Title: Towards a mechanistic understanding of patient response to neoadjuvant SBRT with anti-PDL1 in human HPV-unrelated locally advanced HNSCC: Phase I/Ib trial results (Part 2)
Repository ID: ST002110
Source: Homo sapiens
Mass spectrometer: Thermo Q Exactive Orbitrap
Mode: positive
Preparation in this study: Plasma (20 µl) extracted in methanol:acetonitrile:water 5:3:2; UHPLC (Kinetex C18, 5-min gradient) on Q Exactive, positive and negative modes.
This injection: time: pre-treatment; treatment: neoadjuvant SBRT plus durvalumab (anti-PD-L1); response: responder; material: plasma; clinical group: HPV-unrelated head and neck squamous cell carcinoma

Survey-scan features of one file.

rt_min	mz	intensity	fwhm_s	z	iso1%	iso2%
4.08	169.997	2.0e5	12	-	-	-
4.08	200.991	1.7e5	15	-	-	-
4.08	142.983	1.1e5	8	-	-	-
4.08	303.883	9.5e4	7	-	-	-
4.08	129.954	8.7e4	10	-	-	-
4.08	138.980	7.7e4	4	-	-	-
4.08	277.965	6.5e4	6	-	-	-
4.09	525.008	5.3e4	4	-	-	-
4.09	98.016	8.6e4	7	-	-	-
4.09	266.122	4.3e4	1	-	-	-
4.09	241.883	4.3e4	2	-	-	-
4.10	191.962	4.9e4	2	-	-	-
4.10	217.998	9.1e4	15	-	-	-
4.10	191.993	9.1e4	15	-	-	-
4.10	293.854	4.7e4	2	-	-	-
4.10	211.004	4.2e4	5	-	-	-
4.10	222.081	3.2e4	3	-	-	-
4.10	517.958	3.2e4	3	-	-	-
4.11	224.076	3.2e5	12	-	-	-
4.11	161.003	1.7e5	19	-	-	-
4.11	164.995	1.4e5	12	-	-	-
4.11	189.997	1.3e5	17	-	-	-
4.11	120.025	8.5e4	4	-	-	-
4.11	153.138	5.6e4	3	-	-	-
4.11	310.021	5.4e4	17	-	-	-
4.11	289.889	4.9e4	6	-	-	-
4.11	170.977	4.7e4	7	-	-	-
4.11	138.991	1.7e5	2	-	-	-
4.11	188.997	1.5e5	18	-	-	-
4.11	184.961	1.0e5	18	-	-	-
4.11	129.951	8.7e4	13	-	-	-
4.11	219.018	4.0e4	5	-	-	-
4.11	197.013	3.4e4	4	-	-	-
4.12	117.934	5.2e4	14	-	-	-
4.12	228.232	3.6e4	3	-	-	-
4.12	97.969	3.0e5	5	-	-	-
4.12	189.959	2.8e5	21	-	-	-
4.12	96.961	2.4e5	8	-	-	-
4.12	185.115	1.6e5	18	-	-	-
4.12	163.998	1.1e5	16	-	-	-
4.12	180.964	6.5e4	11	-	-	-
4.12	91.507	6.1e4	5	-	-	-
4.12	285.868	5.2e4	7	-	-	-
4.12	98.060	3.8e4	4	-	-	-
4.13	236.938	1.1e5	17	-	-	-
4.13	137.037	5.8e4	3	-	-	-
4.13	112.987	5.0e4	3	-	-	-
4.13	536.164	4.9e4	6	-	-	-
4.13	179.008	4.5e4	2	-	-	-
4.13	170.469	4.5e4	3	-	-	-
4.13	205.045	1.2e5	13	-	-	-
4.13	167.107	3.9e4	2	-	-	-
4.14	162.002	1.8e5	18	-	-	-
4.14	156.966	1.8e5	19	-	-	-
4.14	132.035	1.3e5	2	-	-	-
4.14	192.990	1.3e5	16	-	-	-
4.14	121.971	8.6e4	17	-	-	-
4.14	164.001	7.9e4	15	-	-	-
4.14	230.982	6.6e4	15	-	-	-
4.14	91.009	6.6e4	8	-	-	-
4.14	247.467	4.3e4	3	-	-	-
4.14	199.180	4.2e4	4	-	-	-
4.14	191.982	4.1e4	5	-	-	-
4.14	111.055	3.5e4	2	-	-	-
4.15	204.967	8.4e4	18	-	-	-
4.15	236.956	5.8e4	4	-	-	-
4.15	138.980	5.3e4	5	-	-	-
4.15	136.022	3.5e4	13	-	-	-
4.15	178.009	6.7e4	11	-	-	-
4.15	219.951	3.7e4	2	-	-	-
4.15	196.091	3.6e4	3	-	-	-
4.15	149.060	3.1e4	3	-	-	-
4.15	103.955	3.1e4	5	-	-	-
4.16	124.041	3.4e4	2	-	-	-
4.17	285.909	3.5e4	6	-	-	-
4.17	112.988	3.4e4	6	-	-	-
4.17	183.029	3.5e4	6	-	-	-
4.18	132.035	8.4e4	1	-	-	-
4.18	186.930	3.4e4	4	-	-	-
4.18	297.861	2.9e4	5	-	-	-
4.19	191.956	9.7e4	19	-	-	-
4.19	116.015	3.4e4	2	-	-	-
4.20	184.026	4.3e4	4	-	-	-
4.20	81.053	3.7e4	5	-	-	-
4.20	141.951	3.4e4	2	-	-	-
4.20	191.001	3.3e4	1	-	-	-
4.20	252.936	2.5e4	3	-	-	-
4.20	172.996	7.2e4	15	-	-	-
4.20	191.996	5.8e4	7	-	-	-
4.20	175.012	4.3e4	8	-	-	-
4.20	221.977	4.2e4	5	-	-	-
4.20	153.033	3.7e4	18	-	-	-
4.21	193.930	3.6e4	17	-	-	-
4.21	238.927	3.0e4	6	-	-	-
4.21	209.003	3.4e4	16	-	-	-
4.21	224.128	3.4e4	8	-	-	-
4.21	187.984	3.1e4	2	-	-	-
4.21	124.040	3.1e4	12	-	-	-
4.21	164.981	2.6e4	2	-	-	-
4.22	96.044	3.5e4	7	-	-	-
4.22	235.169	3.3e4	5	-	-	-
4.22	105.963	3.1e4	4	-	-	-
4.22	118.065	2.9e4	6	-	-	-
4.23	98.984	2.3e5	38	-	-	-
4.23	122.547	1.6e5	3	-	-	-
4.23	354.011	1.4e5	27	-	-	-
4.23	132.035	1.2e5	2	-	-	-
4.23	355.011	8.8e4	17	-	-	-
4.23	342.015	5.9e4	18	-	-	-
4.23	162.984	5.0e4	10	-	-	-
4.23	173.078	5.0e4	8	-	-	-
4.23	241.998	4.6e4	18	-	-	-
4.23	203.994	4.2e4	3	-	-	-
4.23	389.988	4.2e4	11	-	-	-
4.23	83.536	3.3e4	3	-	-	-
4.23	122.060	3.2e4	3	-	-	-
4.23	159.006	3.0e4	3	-	-	-
4.23	128.971	3.0e4	10	-	-	-
4.23	108.961	2.8e4	2	-	-	-
4.24	357.008	6.3e4	14	-	-	-
4.24	142.123	4.1e4	15	-	-	-
4.24	114.055	2.9e4	3	-	-	-
4.24	111.055	2.7e4	2	-	-	-
4.26	356.009	8.1e4	20	-	-	-
4.26	138.055	2.5e4	4	-	-	-
4.27	187.984	2.9e4	11	-	-	-
4.28	350.015	2.6e5	25	-	-	-
4.28	94.065	3.1e4	14	-	-	-
4.28	303.920	3.0e4	3	-	-	-
4.28	135.084	3.0e4	8	-	-	-
4.28	135.080	2.3e4	3	-	-	-
4.28	138.980	4.2e4	23	-	-	-
4.28	91.028	2.9e4	3	-	-	-
4.28	70.013	2.8e4	3	-	-	-
4.28	217.959	2.7e4	3	-	-	-
4.29	184.946	3.5e4	7	-	-	-
4.29	359.006	2.9e4	6	-	-	-
4.29	132.035	4.9e4	2	-	-	-
4.30	193.977	2.9e4	2	-	-	-
4.31	122.547	1.4e5	4	-	-	-
4.31	333.914	2.8e4	4	-	-	-
4.31	83.038	2.7e4	3	-	-	-
4.32	348.013	3.4e4	4	-	-	-
4.32	169.006	2.5e4	2	-	-	-
4.32	252.174	2.3e4	4	-	-	-
4.32	118.028	3.1e4	3	-	-	-
4.33	237.954	6.3e4	22	-	-	-
4.33	105.091	3.2e4	4	-	-	-
4.33	194.117	2.9e4	9	-	-	-
4.33	191.962	2.7e4	4	-	-	-
4.33	99.092	2.4e4	2	-	-	-
4.33	122.060	2.6e4	4	-	-	-
4.33	202.029	2.2e4	3	-	-	-
4.35	135.080	2.6e4	24	-	-	-
4.36	113.107	2.6e4	6	-	-	-
4.36	137.964	3.0e4	35	-	-	-
4.36	118.065	2.7e4	5	-	-	-
4.36	363.035	2.4e4	12	-	-	-
4.37	203.994	3.1e4	8	-	-	-
4.37	148.097	2.6e4	4	-	-	-
4.37	128.071	2.4e4	7	-	-	-
4.39	101.011	2.8e4	2	-	-	-
4.39	138.055	2.1e4	4	-	-	-
4.39	296.862	2.4e4	4	-	-	-
4.39	157.122	2.1e4	10	-	-	-
4.40	129.102	2.8e4	3	-	-	-
4.40	142.097	2.6e4	18	-	-	-
4.40	116.082	2.6e4	32	-	-	-
4.40	155.070	2.4e4	4	-	-	-
4.40	207.985	2.4e4	4	-	-	-
4.40	354.932	2.2e4	3	-	-	-
4.40	123.117	2.1e4	7	-	-	-
4.40	99.080	2.1e4	3	-	-	-
4.40	86.079	2.0e4	5	-	-	-
4.41	191.001	2.9e4	5	-	-	-
4.41	112.075	2.3e4	6	-	-	-
4.41	69.994	2.3e4	5	-	-	-
4.41	158.081	1.9e4	3	-	-	-
4.41	118.527	1.8e4	2	-	-	-
4.41	212.003	3.1e4	38	-	-	-
4.41	198.978	2.1e4	4	-	-	-
4.42	122.060	2.3e4	6	-	-	-
4.42	99.092	2.3e4	7	-	-	-
4.43	157.994	4.6e4	7	-	-	-
4.43	101.011	3.4e4	3	-	-	-
4.43	83.536	3.2e4	9	-	-	-
4.43	357.008	2.3e4	3	-	-	-
4.43	173.081	2.2e4	3	-	-	-
4.43	166.980	2.0e4	5	-	-	-
4.43	118.028	1.9e4	3	-	-	-
4.44	135.117	2.5e4	3	-	-	-
4.45	129.979	2.5e4	28	-	-	-
4.45	237.020	2.4e4	3	-	-	-
4.45	91.027	2.2e4	4	-	-	-
4.45	334.911	2.2e4	6	-	-	-
4.45	125.060	1.8e4	3	-	-	-
4.46	136.022	2.6e4	23	-	-	-
4.46	83.037	2.3e4	4	-	-	-
4.46	169.002	2.1e4	6	-	-	-
4.46	144.138	1.8e4	2	-	-	-
4.46	332.977	1.7e4	3	-	-	-
4.46	101.011	3.4e4	4	-	-	-
4.46	124.978	2.1e4	8	-	-	-
4.46	191.001	2.1e4	2	-	-	-
4.46	132.035	1.9e4	4	-	-	-
4.47	214.987	2.9e4	11	-	-	-
4.48	110.522	2.3e5	2	-	-	-
4.48	203.994	2.4e4	2	-	-	-
4.49	211.987	2.3e4	3	-	-	-
4.49	117.934	2.3e4	11	-	-	-
4.49	204.025	2.3e4	3	-	-	-
4.49	166.999	1.9e4	6	-	-	-
4.49	113.107	2.7e4	3	-	-	-
4.50	70.013	2.5e4	18	-	-	-
4.50	241.216	1.7e4	3	-	-	-
4.51	181.122	2.4e4	8	-	-	-
4.52	247.943	2.2e4	3	-	-	-
4.52	187.984	2.1e4	1	-	-	-
4.52	290.886	2.1e4	4	-	-	-
4.52	142.123	2.1e4	12	-	-	-
4.52	129.091	1.9e4	10	-	-	-
4.52	129.102	1.9e4	3	-	-	-
4.52	332.977	1.9e4	3	-	-	-
4.53	110.522	2.2e5	7	-	-	-
4.53	363.035	2.6e4	8	-	-	-
4.53	203.994	2.2e4	4	-	-	-
4.53	137.133	2.0e4	5	-	-	-
4.54	199.998	2.4e4	5	-	-	-
4.54	164.001	1.8e4	3	-	-	-
4.54	151.075	3.1e4	33	-	-	-
4.54	326.937	2.2e4	9	-	-	-
4.54	307.889	2.1e4	8	-	-	-
4.54	191.001	2.0e4	9	-	-	-
4.55	116.524	2.6e4	3	-	-	-
4.55	211.131	2.1e4	20	-	-	-
4.55	536.164	1.6e4	3	-	-	-
4.56	306.891	2.6e4	6	-	-	-
4.56	139.039	2.4e4	23	-	-	-
4.56	177.956	2.3e4	7	-	-	-
4.56	84.960	2.1e4	3	-	-	-
4.56	370.354	2.1e4	4	-	-	-
4.56	172.018	2.0e4	4	-	-	-
4.56	213.185	1.9e4	5	-	-	-
4.56	181.993	3.5e4	45	-	-	-
4.56	167.963	2.7e4	32	-	-	-
4.57	112.076	2.5e4	10	-	-	-
4.57	183.985	2.4e4	5	-	-	-
4.57	145.134	2.4e4	3	-	-	-
4.57	334.911	2.3e4	5	-	-	-
4.57	325.220	2.2e4	3	-	-	-
4.57	105.091	2.0e4	3	-	-	-
4.57	93.070	1.8e4	3	-	-	-
4.57	143.082	1.8e4	4	-	-	-
4.59	166.980	2.2e4	7	-	-	-
4.59	241.216	1.9e4	3	-	-	-
4.60	109.022	9.0e4	9	-	-	-
4.63	252.943	1.9e4	5	-	-	-
4.63	137.060	1.5e4	4	-	-	-
4.64	144.102	2.3e4	14	-	-	-
4.64	173.117	1.9e4	12	-	-	-
4.64	106.050	1.8e4	2	-	-	-
4.65	110.522	1.1e5	12	-	-	-
4.65	107.950	2.2e4	7	-	-	-
4.65	128.971	1.9e4	10	-	-	-
4.65	167.070	1.9e4	11	-	-	-
4.65	93.070	1.7e4	2	-	-	-
4.65	131.534	2.9e5	2	-	-	-
4.65	132.531	9.7e4	2	-	-	-
4.65	122.547	8.3e4	5	-	-	-
4.65	156.077	1.6e4	4	-	-	-
4.66	83.536	2.2e4	21	-	-	-
4.66	155.070	2.4e4	14	-	-	-
4.66	184.026	2.1e4	7	-	-	-
4.66	239.236	1.7e4	2	-	-	-
4.67	165.091	1.9e4	10	-	-	-
4.68	125.060	2.4e4	9	-	-	-
4.68	127.112	1.9e4	3	-	-	-
4.69	153.936	2.9e4	3	-	-	-
4.69	183.985	2.3e4	13	-	-	-
4.69	241.216	2.1e4	3	-	-	-
4.69	148.932	2.0e4	3	-	-	-
4.69	105.091	1.8e4	5	-	-	-
4.69	211.136	2.4e4	15	-	-	-
4.69	94.065	2.2e4	24	-	-	-
4.69	145.980	2.0e4	3	-	-	-
4.69	160.060	1.7e4	2	-	-	-
4.70	389.988	1.8e4	4	-	-	-
4.70	134.045	1.8e4	7	-	-	-
4.71	252.174	2.2e4	22	-	-	-
4.72	191.992	2.1e4	10	-	-	-
4.72	334.911	1.9e4	5	-	-	-
4.72	326.937	1.9e4	4	-	-	-
4.72	269.283	1.8e4	8	-	-	-
4.72	91.028	1.7e4	5	-	-	-
4.72	107.085	1.5e4	3	-	-	-
4.73	101.012	2.6e4	4	-	-	-
4.73	227.200	2.3e4	14	-	-	-
4.73	107.019	2.3e4	5	-	-	-
4.74	112.520	5.8e4	2	-	-	-
4.74	129.091	2.2e4	4	-	-	-
4.74	193.034	1.8e4	5	-	-	-
4.74	187.985	2.1e4	8	-	-	-
4.76	99.014	1.1e5	3	-	-	-
4.76	173.030	2.3e4	3	-	-	-
4.76	149.966	2.1e4	7	-	-	-
4.76	355.025	1.8e4	4	-	-	-
4.76	153.937	1.8e4	8	-	-	-
4.76	294.862	1.7e4	4	-	-	-
4.76	84.960	2.1e4	12	-	-	-
4.76	132.035	2.0e4	4	-	-	-
4.77	148.933	2.0e4	12	-	-	-
4.77	126.091	1.9e4	5	-	-	-
4.77	198.978	1.8e4	4	-	-	-
4.78	101.011	2.5e4	7	-	-	-
4.78	201.991	2.2e4	11	-	-	-
4.78	281.922	2.2e4	18	-	-	-
4.78	276.896	2.0e4	4	-	-	-
4.78	99.092	2.0e4	17	-	-	-
4.78	209.153	1.9e4	9	-	-	-
4.78	127.112	1.9e4	3	-	-	-
4.78	207.985	1.9e4	4	-	-	-
4.78	117.980	1.9e4	7	-	-	-
4.78	389.988	1.8e4	5	-	-	-
4.78	159.083	1.8e4	3	-	-	-
4.78	363.035	1.8e4	6	-	-	-
4.78	173.956	1.7e4	4	-	-	-
4.78	298.894	1.8e4	6	-	-	-
4.79	137.133	1.9e4	10	-	-	-
4.79	145.980	1.8e4	5	-	-	-
4.79	91.028	1.8e4	2	-	-	-
4.80	126.055	2.2e4	15	-	-	-
4.80	105.091	2.1e4	4	-	-	-
4.80	143.081	1.8e4	4	-	-	-
4.81	114.073	2.0e4	7	-	-	-
4.82	112.520	5.9e4	2	-	-	-
4.82	113.107	2.4e4	21	-	-	-
4.82	101.012	2.3e4	6	-	-	-
4.82	138.980	2.3e4	9	-	-	-
4.82	102.536	2.0e4	3	-	-	-
4.83	99.014	8.7e4	4	-	-	-
4.83	70.013	2.2e4	9	-	-	-
4.83	197.153	2.0e4	3	-	-	-
4.83	135.102	1.8e4	6	-	-	-
4.83	207.985	1.8e4	2	-	-	-
4.84	110.522	9.4e4	5	-	-	-
4.84	267.901	2.3e4	9	-	-	-
4.84	172.018	2.2e4	4	-	-	-
4.84	137.133	2.1e4	5	-	-	-
4.84	159.084	1.9e4	4	-	-	-
4.85	144.961	2.1e4	7	-	-	-
4.85	363.035	1.9e4	4	-	-	-
4.88	173.081	2.5e4	3	-	-	-
4.88	136.022	2.0e4	4	-	-	-
4.88	378.041	1.6e4	3	-	-	-
4.88	110.060	1.5e4	4	-	-	-
4.89	99.014	8.8e4	2	-	-	-
4.89	110.522	8.1e4	2	-	-	-
4.89	155.070	1.9e4	12	-	-	-
4.92	112.520	5.9e4	8	-	-	-
4.92	85.028	2.2e4	27	-	-	-
4.92	157.097	2.1e4	3	-	-	-
4.92	167.963	1.9e4	2	-	-	-
4.92	209.153	1.9e4	3	-	-	-
4.92	197.117	1.7e4	3	-	-	-
4.92	107.950	1.6e4	2	-	-	-
4.93	143.082	1.8e4	4	-	-	-
4.94	99.014	7.9e4	2	-	-	-
4.94	165.091	1.8e4	7	-	-	-
4.95	101.011	2.5e4	5	-	-	-
4.96	159.084	1.7e4	4	-	-	-
4.98	334.911	2.0e4	6	-	-	-
4.98	173.030	2.0e4	3	-	-	-
